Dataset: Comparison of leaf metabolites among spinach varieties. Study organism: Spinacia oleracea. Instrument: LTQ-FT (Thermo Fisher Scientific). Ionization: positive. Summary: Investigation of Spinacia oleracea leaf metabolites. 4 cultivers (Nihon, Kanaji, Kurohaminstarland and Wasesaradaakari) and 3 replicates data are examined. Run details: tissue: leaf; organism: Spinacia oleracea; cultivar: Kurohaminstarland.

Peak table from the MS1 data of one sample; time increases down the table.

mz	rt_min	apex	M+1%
235.180	0.18	3.1e5	-
376.039	0.26	3.8e5	-
235.180	0.38	3.4e5	20
376.039	0.41	3.5e5	-
378.035	0.68	5.4e5	-
380.032	0.68	1.5e5	-
236.184	0.72	7.1e4	-
235.180	0.90	2.9e5	1
376.039	0.95	4.2e5	-
235.181	1.14	2.5e5	-
236.184	1.25	5.4e4	-
377.041	1.38	9.1e4	-
236.184	1.38	6.0e4	-
376.039	1.43	4.7e5	2
376.039	1.61	3.3e5	29
378.035	1.76	5.9e5	-
235.180	1.76	3.7e5	-
380.032	1.76	1.8e5	-
376.039	1.82	3.0e5	-
236.184	1.96	6.5e4	-
378.035	2.16	4.8e5	-
810.399	2.25	6.8e4	-
378.035	2.28	6.3e5	-
378.035	2.54	5.5e5	-
380.032	2.54	1.6e5	-
377.041	2.54	9.8e4	-
376.039	2.75	4.2e5	-
378.035	2.83	5.6e5	15
235.180	2.83	3.3e5	20
235.180	3.01	3.0e5	-
377.041	3.06	9.9e4	-
379.038	3.06	7.3e4	-
380.032	3.32	1.4e5	-
236.184	3.39	4.6e4	-
378.035	3.65	5.9e5	14
235.180	3.65	3.6e5	1
236.184	3.65	6.8e4	-
378.035	4.06	5.0e5	-
235.180	4.06	3.2e5	-
378.035	4.15	5.2e5	-
380.032	4.15	1.5e5	-
609.264	4.15	6.5e4	-
810.399	4.23	7.5e4	-
376.039	4.86	3.8e5	26
235.180	4.94	3.2e5	21
378.035	4.97	5.2e5	15
235.180	5.61	3.2e5	-
380.032	5.61	1.4e5	-
377.041	5.61	9.3e4	-
540.612	5.73	9.1e4	-
810.399	5.73	7.3e4	-
376.038	5.85	5.8e5	-
380.032	5.85	1.5e5	-
376.039	5.93	4.9e5	-
235.181	6.14	8.5e5	-
235.165	6.23	2.3e6	11
586.401	6.23	1.2e6	31
352.241	6.23	5.5e5	-
703.479	6.23	4.7e5	34
235.162	6.23	3.0e5	18
352.237	6.23	2.9e5	-
118.086	6.23	1.5e5	-
766.475	6.23	1.4e5	-
394.328	6.23	1.1e5	-
352.244	6.26	3.3e6	13
235.165	6.26	2.0e6	13
469.322	6.26	1.5e6	29
883.553	6.26	1.2e5	-
1495.688	6.26	9.4e4	-
586.391	6.26	6.2e4	-
118.086	6.29	6.3e4	-
458.186	6.50	5.7e5	-
157.097	6.50	2.0e5	-
800.302	6.50	9.6e4	-
458.181	6.50	7.8e4	-
1142.416	6.50	4.9e4	-
667.228	6.50	4.5e4	-
325.112	6.53	5.1e5	12
649.217	6.53	1.3e5	31
376.038	6.56	1.0e5	-
487.165	6.56	6.9e4	-
378.035	6.56	6.0e4	-
325.113	6.59	4.4e5	14
685.238	6.59	2.3e5	25
343.123	6.59	8.7e4	-
1027.354	6.59	8.0e4	43
1369.466	6.59	5.5e4	42
505.175	6.59	4.4e4	-
723.194	6.66	1.7e5	23
1044.380	6.66	8.9e4	30
1065.310	6.66	4.7e4	36
360.150	6.70	3.3e5	15
702.265	6.70	2.3e5	24
381.079	6.70	1.8e5	13
522.202	6.73	1.7e5	23
543.131	6.73	1.5e5	23
629.239	6.76	7.7e4	-
376.038	6.82	1.7e5	13
235.180	6.82	7.3e4	18
376.038	7.02	1.6e5	-
